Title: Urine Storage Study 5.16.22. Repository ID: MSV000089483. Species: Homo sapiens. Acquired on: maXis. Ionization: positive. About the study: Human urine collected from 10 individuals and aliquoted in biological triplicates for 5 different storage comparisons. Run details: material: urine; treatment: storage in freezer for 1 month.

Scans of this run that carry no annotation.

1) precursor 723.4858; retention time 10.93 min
mz,intensity
721.507,1
703.446,1
687.437,4
686.439,30
685.434,100
665.459,2
664.458,7
663.453,17
609.396,2
608.392,10
607.391,24
553.334,2
552.333,9
551.327,25
497.269,1
496.268,7
495.265,22
439.203,3

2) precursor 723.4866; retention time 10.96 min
mz,intensity
721.486,4
721.433,3
721.355,3
686.437,33
685.435,100
664.456,8
663.457,14
608.391,8
607.392,23
552.332,8
551.328,27
497.263,2
496.268,4
495.266,21
439.199,4
221.111,4
197.082,3
123.042,4

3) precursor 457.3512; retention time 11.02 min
mz,intensity
457.350,100
295.152,5
253.108,5
251.122,7
237.110,4
209.077,6
197.078,9
195.100,8
183.063,5
181.082,7
179.105,5
137.058,6
123.043,12
114.068,4

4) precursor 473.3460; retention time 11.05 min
mz,intensity
473.346,100
471.328,8
267.124,8
255.118,6
253.137,6
251.126,5
197.081,7
123.043,14

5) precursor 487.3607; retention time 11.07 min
mz,intensity
487.360,100
485.350,5
325.124,4
209.081,5
207.099,4
197.079,6
165.089,3
87.043,4

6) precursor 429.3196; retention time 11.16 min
mz,intensity
429.321,100
427.304,8
427.228,6
296.157,6
295.117,5
209.079,9
137.060,5
123.042,11
86.098,7

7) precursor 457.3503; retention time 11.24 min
mz,intensity
457.351,100
455.330,4
455.220,5
295.149,6
255.120,5
237.110,5
211.088,4
209.082,5
197.087,6
165.087,5
137.057,4
123.042,11

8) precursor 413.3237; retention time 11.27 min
mz,intensity
413.326,100
295.149,5
223.096,7
211.091,5
209.080,15
123.042,13

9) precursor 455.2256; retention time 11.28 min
mz,intensity
455.221,32
453.216,33
381.190,32
267.120,76
265.101,38
251.124,32
223.095,63
209.082,80
181.083,54
179.068,35
163.073,49
137.060,48
123.042,100

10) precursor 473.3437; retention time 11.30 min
mz,intensity
473.345,100
471.328,5
312.155,5
293.138,6
209.081,7
207.094,6
165.092,6
137.056,14
123.041,10

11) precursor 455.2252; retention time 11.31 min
mz,intensity
455.223,26
453.241,35
325.174,21
267.118,21
265.108,25
263.130,22
253.132,21
251.125,21
223.099,34
221.115,21
211.089,20
209.075,30
197.079,27
181.086,27
165.055,21
137.056,38
123.041,100
121.062,49

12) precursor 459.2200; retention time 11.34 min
mz,intensity
457.351,100
457.305,12
457.249,5
251.123,7
237.111,4
223.091,5
137.057,6

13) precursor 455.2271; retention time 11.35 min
mz,intensity
339.141,30
267.121,46
265.106,41
237.110,31
235.095,39
209.083,55
203.103,30
197.077,57
181.084,63
179.104,28
137.056,46
123.044,100
89.060,42

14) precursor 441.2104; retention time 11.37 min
mz,intensity
293.170,29
255.127,43
251.124,46
251.088,34
237.109,100
225.074,45
223.094,35
211.056,29
197.079,49
193.083,44
183.065,33
177.089,43
167.070,35
165.050,31
137.056,39
123.041,67
121.062,57

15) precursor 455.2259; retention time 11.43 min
mz,intensity
455.229,25
323.144,25
265.108,25
253.106,30
251.130,27
249.110,26
235.095,29
209.081,42
123.041,100

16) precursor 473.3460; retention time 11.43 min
mz,intensity
473.345,100
471.328,8
267.119,5
237.114,6
209.078,15
197.078,13
195.098,6
165.056,6
123.041,9

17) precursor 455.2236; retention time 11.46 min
mz,intensity
453.209,46
365.194,27
263.136,29
251.121,40
237.109,28
223.093,35
209.077,45
193.083,27
181.086,26
179.069,28
177.087,27
163.072,30
137.060,31
123.043,100

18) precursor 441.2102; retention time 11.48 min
mz,intensity
441.209,38
439.220,47
295.148,32
253.142,35
251.124,34
239.090,28
223.133,31
223.096,50
211.095,32
209.079,77
197.079,33
195.100,39
193.090,36
181.083,44
123.041,100

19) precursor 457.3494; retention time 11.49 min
mz,intensity
457.350,100
341.155,5
255.124,5
237.111,5
211.095,6
197.076,9
195.099,5
193.082,10
183.061,6
181.083,7
181.051,5
137.057,7
123.118,5
123.040,6

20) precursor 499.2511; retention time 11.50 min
mz,intensity
497.269,49
367.173,40
353.153,38
305.158,47
296.150,38
255.116,58
237.111,48
209.076,77
195.095,39
193.083,58
181.083,100
179.064,42
123.045,40
121.061,38

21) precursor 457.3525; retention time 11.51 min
mz,intensity
457.349,100
455.335,6
325.162,8
311.148,5
295.149,7
267.134,5
255.125,5
254.114,7
237.107,5
211.093,8
209.076,6
193.081,10
181.084,11
179.101,5
163.072,5
137.056,8
125.018,6
123.041,16

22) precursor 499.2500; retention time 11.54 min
mz,intensity
499.253,57
497.384,41
409.253,38
337.157,42
295.159,56
237.111,39
223.092,95
209.076,50
195.099,50
193.082,61
181.086,82
179.069,50
177.086,100
137.058,67
123.042,100

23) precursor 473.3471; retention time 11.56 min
mz,intensity
473.344,100
471.336,7
471.304,7
283.118,5
237.149,5
211.094,7
197.076,6
137.056,10
123.041,16

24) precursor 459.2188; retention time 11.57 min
mz,intensity
459.214,6
457.352,100
269.135,7
251.127,5
239.091,5
181.085,11
179.105,5
123.044,10

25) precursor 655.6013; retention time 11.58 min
mz,intensity
655.599,100
653.391,3
653.339,2
311.146,3
309.122,2
235.131,2
209.077,3
193.085,4
181.083,3
163.071,2
123.043,4

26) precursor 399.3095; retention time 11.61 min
mz,intensity
399.308,100
209.076,8
207.098,5
179.065,6
123.041,11

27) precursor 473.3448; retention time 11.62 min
mz,intensity
473.347,100
471.331,9
289.106,4
237.112,5
209.076,9
123.041,9

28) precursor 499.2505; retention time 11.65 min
mz,intensity
497.270,33
497.234,34
339.180,29
311.147,29
295.151,48
267.120,34
255.126,33
239.093,28
237.111,35
223.093,32
195.101,30
193.087,38
181.085,82
179.069,30
139.072,45
133.085,45
123.040,100

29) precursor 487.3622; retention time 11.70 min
mz,intensity
487.362,100
267.117,4
265.107,4
223.096,5
211.095,6
207.098,4
123.042,9

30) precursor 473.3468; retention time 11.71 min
mz,intensity
473.346,100
471.329,8
341.160,7
267.119,5
251.131,7
209.080,9
181.085,6
123.042,14

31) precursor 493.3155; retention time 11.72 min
mz,intensity
493.313,100
491.334,12
490.369,6
437.228,6
323.152,7
279.114,7
235.134,6
211.099,6
209.079,9
207.021,6
193.084,7
191.069,6
121.061,6
113.055,6

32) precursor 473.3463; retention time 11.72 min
mz,intensity
473.345,100
471.337,6
251.122,6
209.077,7
197.075,5
195.098,6
181.082,5
179.106,5
123.040,7

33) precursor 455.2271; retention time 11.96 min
mz,intensity
455.223,57
295.159,33
267.117,46
265.144,33
253.102,38
249.110,37
237.106,32
235.132,80
211.095,51
197.078,34
195.098,68
183.065,41
179.067,37
165.089,41
163.074,71
158.970,39
137.057,49
123.042,100

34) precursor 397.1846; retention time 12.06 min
mz,intensity
249.104,27
237.108,53
209.080,100
207.097,34
121.062,40
